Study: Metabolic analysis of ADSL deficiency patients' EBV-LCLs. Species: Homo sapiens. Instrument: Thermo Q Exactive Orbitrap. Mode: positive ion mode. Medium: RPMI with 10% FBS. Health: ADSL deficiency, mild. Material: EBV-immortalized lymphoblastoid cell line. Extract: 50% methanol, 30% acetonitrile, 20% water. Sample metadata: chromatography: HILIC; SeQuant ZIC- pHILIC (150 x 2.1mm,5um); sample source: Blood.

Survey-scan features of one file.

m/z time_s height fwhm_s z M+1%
251.175 603 1.2e5 10 - -
273.167 603 1.2e5 9 - -
295.166 603 1.1e5 11 - -
197.117 603 1.1e5 13 - -
780.632 603 8.9e4 6 - -
120.091 603 8.0e4 9 - -
210.113 603 7.8e4 9 - -
213.022 604 3.0e5 9 - -
375.199 604 2.0e5 11 - -
332.005 604 1.6e5 27 - -
333.169 604 1.4e5 20 - -
251.054 604 1.3e5 13 - -
354.285 604 1.2e5 30 - -
125.084 604 1.2e5 15 - -
177.055 604 1.1e5 15 - -
339.621 605 4.6e5 9 - -
212.128 605 2.6e5 15 - -
252.048 605 2.3e5 8 - -
248.035 605 2.3e5 11 - -
367.165 605 2.2e5 25 - -
198.124 605 2.1e5 10 - -
231.033 605 1.8e5 8 - -
156.138 605 1.7e5 20 - -
215.125 605 1.4e5 29 - -
270.181 605 1.4e5 8 - -
240.171 605 1.3e5 13 - -
191.093 605 1.3e5 13 - -
350.121 605 1.2e5 23 - -
130.042 606 3.5e5 8 - -
656.252 606 2.8e5 5 - -
427.154 606 2.7e5 9 - -
570.179 608 2.2e5 8 - -
82.053 609 4.4e5 32 - -
212.105 609 4.1e5 50 - -
483.178 609 2.7e5 11 - -
207.014 609 1.1e5 6 - -
81.045 610 8.1e5 21 - -
527.142 610 7.0e5 12 - -
130.058 610 5.1e5 7 - -
130.092 610 4.9e5 5 - -
505.161 610 4.8e5 8 - -
107.060 610 2.7e5 8 - -
128.082 610 2.4e5 10 - -
130.069 611 3.6e5 11 - -
130.061 611 3.4e5 9 - -
810.131 611 3.3e5 19 - -
80.049 611 3.2e5 12 - -
226.050 611 1.0e5 11 - -
359.091 613 8.5e5 15 - -
340.153 613 4.7e5 11 - -
300.202 613 3.2e5 5 - -
112.039 613 1.9e5 20 - -
499.143 613 1.1e5 9 - -
91.980 613 9.4e4 23 - -
147.088 614 5.1e5 15 - -
357.180 614 2.8e5 6 - -
438.379 614 2.6e5 54 - -
267.076 614 9.9e4 8 - -
102.068 614 9.1e4 26 - -
84.042 614 8.7e4 18 - -
293.145 615 4.9e5 9 - -
88.039 615 1.5e5 5 - -
250.024 615 1.2e5 10 - -
295.166 615 1.0e5 13 - -
130.056 616 8.9e5 11 - -
116.034 616 8.4e5 13 - -
147.096 616 7.1e5 20 - -
147.090 616 5.3e5 13 - -
423.183 616 4.7e5 18 - -
98.984 616 3.4e5 10 - -
193.059 616 2.9e5 11 - -
210.085 616 2.5e5 14 - -
610.182 616 2.4e5 11 - -
173.081 616 1.7e5 10 - -
75.031 616 9.2e4 15 - -
87.055 618 8.1e5 11 - -
491.145 618 2.6e5 9 - -
681.178 618 1.6e5 14 - -
323.094 619 3.6e5 13 - -
301.112 619 2.9e5 9 - -
304.300 619 1.8e5 9 - -
344.148 619 1.1e5 5 - -
339.621 620 5.0e5 8 - -
345.076 620 4.1e5 10 - -
513.126 620 3.9e5 10 - -
130.159 620 2.5e5 23 - -
556.163 620 7.8e4 8 - -
388.112 621 4.4e5 10 - -
499.111 621 2.8e5 5 - -
157.061 621 2.5e5 6 - -
186.124 621 2.3e5 10 - -
213.022 621 2.0e5 11 - -
131.118 621 1.8e5 11 - -
170.129 621 1.7e5 9 - -
405.209 621 1.7e5 6 - -
162.113 621 1.5e5 15 - -
477.129 621 1.4e5 5 - -
142.123 621 1.3e5 16 - -
380.337 621 1.3e5 15 - -
198.112 621 1.3e5 19 - -
212.180 621 1.3e5 34 - -
147.128 621 1.2e5 6 - -
331.060 623 2.5e5 6 - -
212.064 623 2.3e5 25 - -
251.070 623 2.1e5 10 - -
656.252 623 2.1e5 9 - -
208.108 623 1.7e5 19 - -
114.066 623 1.5e5 21 - -
168.123 623 1.3e5 8 - -
232.041 623 1.2e5 8 - -
191.128 623 1.1e5 18 - -
113.071 623 1.0e5 18 - -
222.170 623 1.0e5 20 - -
108.056 623 9.9e4 11 - -
95.024 623 9.2e4 8 - -
98.984 624 3.3e5 16 - -
136.112 624 3.2e5 50 - -
111.055 624 2.8e5 16 - -
172.097 624 2.3e5 23 - -
416.055 624 1.9e5 10 - -
245.150 624 1.8e5 18 - -
173.092 624 1.8e5 25 - -
167.082 624 1.7e5 16 - -
126.137 624 1.5e5 11 - -
168.066 624 1.3e5 6 - -
123.092 624 1.3e5 9 - -
208.128 624 1.3e5 15 - -
461.139 624 1.3e5 19 - -
177.055 624 1.2e5 11 - -
137.984 624 1.2e5 15 - -
576.193 624 1.1e5 14 - -
240.171 624 1.1e5 8 - -
188.128 624 9.2e4 5 - -
301.143 625 5.2e5 15 1 14
126.055 625 3.5e5 52 - -
217.017 625 1.7e5 8 - -
393.286 625 1.6e5 21 - -
248.170 625 1.6e5 15 - -
286.201 625 1.2e5 13 - -
199.007 625 1.2e5 6 - -
151.032 625 1.2e5 13 - -
253.015 625 9.9e4 6 - -
171.120 625 9.3e4 11 - -
101.107 625 8.7e4 23 - -
153.091 625 8.5e4 19 - -
270.181 625 7.6e4 13 - -
138.055 627 2.1e5 53 - -
162.984 627 1.3e5 24 - -
215.125 627 1.2e5 13 - -
246.134 627 1.2e5 38 - -
104.081 627 1.1e5 15 - -
144.066 627 1.1e5 16 - -
180.102 627 1.1e5 20 - -
191.093 627 1.0e5 14 - -
198.185 627 1.0e5 8 - -
232.118 627 9.9e4 6 - -
171.104 627 8.9e4 15 - -
134.081 627 8.7e4 19 - -
309.204 627 8.4e4 9 - -
117.091 627 8.0e4 18 - -
128.071 628 5.6e5 16 - -
168.946 628 2.2e5 8 - -
131.082 628 2.1e5 19 - -
72.044 628 2.0e5 11 - -
234.918 628 1.5e5 9 - -
231.134 628 1.5e5 16 - -
205.108 628 1.4e5 42 - -
144.928 628 1.3e5 11 - -
163.054 628 1.3e5 11 - -
256.175 628 1.2e5 24 - -
273.167 628 1.2e5 10 - -
185.129 628 1.1e5 16 - -
430.071 628 1.1e5 16 - -
156.102 628 1.1e5 15 - -
174.112 628 1.1e5 21 - -
496.420 628 1.0e5 15 - -
237.911 628 1.0e5 20 - -
268.154 628 7.7e4 13 - -
666.132 629 3.7e5 10 1 29
432.068 629 1.0e5 13 - -
172.110 629 9.8e4 19 - -
140.070 629 9.8e4 20 - -
89.107 629 9.5e4 20 - -
104.100 629 8.9e4 8 - -
251.175 629 8.2e4 23 - -
96.044 629 8.0e4 13 - -
174.076 629 7.7e4 14 - -
250.988 629 7.7e4 10 - -
153.066 629 7.6e4 10 - -
159.077 629 7.5e4 9 - -
220.182 629 7.5e4 14 - -
283.175 629 7.2e4 13 - -
104.074 630 1.8e5 14 - -
213.123 630 1.5e5 9 - -
182.081 630 1.2e5 13 - -
117.074 630 1.1e5 15 - -
286.151 630 1.0e5 10 - -
297.148 630 9.8e4 15 - -
183.102 630 9.7e4 16 - -
306.181 630 9.6e4 35 - -
